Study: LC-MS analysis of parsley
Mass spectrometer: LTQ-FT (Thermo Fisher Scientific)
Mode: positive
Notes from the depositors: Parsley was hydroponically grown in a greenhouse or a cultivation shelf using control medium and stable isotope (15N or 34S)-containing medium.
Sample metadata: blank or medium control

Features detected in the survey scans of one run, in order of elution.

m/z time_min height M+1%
623.6083 102.66 6.6e3 -
562.3582 102.66 6.0e3 -
694.6346 102.66 5.6e3 -
450.2697 102.66 4.7e3 -
326.3055 102.69 1.1e4 -
656.5093 102.69 7.4e3 -
1129.4087 102.72 1.5e4 -
397.3792 102.72 1.4e4 -
558.5796 102.72 9.4e3 -
1356.5529 102.72 8.4e3 -
481.4561 102.72 7.3e3 -
436.3055 102.72 7.1e3 -
890.5492 102.76 1.5e4 -
552.9252 102.76 1.3e4 -
862.6483 102.76 1.3e4 -
876.6641 102.76 1.3e4 46
937.8636 102.76 1.2e4 -
672.5259 102.76 1.2e4 -
547.6008 102.76 9.5e3 -
688.5002 102.76 9.2e3 -
681.4844 102.76 8.5e3 -
640.5697 102.76 7.8e3 -
664.3902 102.76 6.7e3 -
746.5628 102.76 6.5e3 -
527.0721 102.79 9.7e3 -
895.5023 102.79 9.1e3 -
556.2762 102.79 8.5e3 -
703.2139 102.79 7.3e3 -
1000.2868 102.79 6.8e3 -
538.2868 102.79 6.2e3 -
1122.2366 102.83 1.3e4 -
595.3453 102.83 1.2e4 -
565.5671 102.83 1.1e4 -
893.6637 102.83 1.1e4 -
566.3744 102.83 8.7e3 -
512.3066 102.83 8.2e3 -
614.4627 102.83 6.5e3 -
653.4526 102.86 1.0e4 -
520.8426 102.86 9.7e3 -
707.4555 102.86 7.8e3 -
